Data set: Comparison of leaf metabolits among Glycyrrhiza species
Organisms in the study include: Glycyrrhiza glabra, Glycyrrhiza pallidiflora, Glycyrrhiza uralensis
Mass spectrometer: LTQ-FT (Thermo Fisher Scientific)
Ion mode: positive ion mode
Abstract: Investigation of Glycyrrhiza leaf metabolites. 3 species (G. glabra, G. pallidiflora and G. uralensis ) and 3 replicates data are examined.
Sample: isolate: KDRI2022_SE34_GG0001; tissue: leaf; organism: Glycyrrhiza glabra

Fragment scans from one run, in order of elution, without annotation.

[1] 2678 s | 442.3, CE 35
peak 365.1 4, peak 369.2 9, peak 370.2 4, peak 407.3 4, peak 424.5 15, peak 425.1 100

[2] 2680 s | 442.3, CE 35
peak 369.2 4, peak 425.1 100

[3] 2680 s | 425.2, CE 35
peak 259.2 3, peak 299.2 6, peak 301.1 20, peak 309.2 52, peak 313.1 40, peak 327.2 18, peak 339.3 5, peak 351.2 20, peak 357.2 14, peak 365.2 5, peak 369.1 100, peak 383.2 7, peak 407.2 61

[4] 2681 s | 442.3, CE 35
peak 365.1 4, peak 369.0 5, peak 370.1 5, peak 424.6 28, peak 425.2 100

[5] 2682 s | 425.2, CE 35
peak 259.2 4, peak 271.2 3, peak 299.2 5, peak 301.1 20, peak 309.2 48, peak 313.2 39, peak 327.2 18, peak 339.2 4, peak 351.3 19, peak 357.1 14, peak 365.2 6, peak 369.1 100, peak 383.2 6, peak 407.2 59

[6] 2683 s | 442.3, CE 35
peak 369.1 5, peak 424.5 11, peak 425.1 100

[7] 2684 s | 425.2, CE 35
peak 219.1 3, peak 259.2 3, peak 299.1 5, peak 301.1 19, peak 309.3 46, peak 313.1 39, peak 327.1 17, peak 339.1 5, peak 351.2 16, peak 357.1 11, peak 365.2 5, peak 369.1 100, peak 383.2 7, peak 407.2 60

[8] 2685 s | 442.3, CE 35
peak 237.2 5, peak 238.2 6, peak 263.1 3, peak 264.2 5, peak 365.1 3, peak 368.1 4, peak 369.1 10, peak 370.2 15, peak 386.1 4, peak 424.4 17, peak 425.2 100

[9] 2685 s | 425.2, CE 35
peak 219.2 3, peak 259.2 3, peak 299.2 4, peak 301.1 16, peak 309.3 42, peak 313.1 42, peak 327.2 15, peak 339.2 4, peak 351.2 16, peak 357.1 10, peak 365.3 4, peak 369.1 100, peak 383.3 6, peak 407.2 56

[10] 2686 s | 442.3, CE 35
peak 369.2 5, peak 370.3 7, peak 425.0 100

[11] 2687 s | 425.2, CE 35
peak 301.1 11, peak 309.2 29, peak 313.1 34, peak 327.2 12, peak 351.2 16, peak 357.2 7, peak 365.3 3, peak 369.1 100, peak 383.2 5, peak 407.2 53

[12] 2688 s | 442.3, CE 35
peak 369.2 4, peak 370.2 6, peak 425.1 100
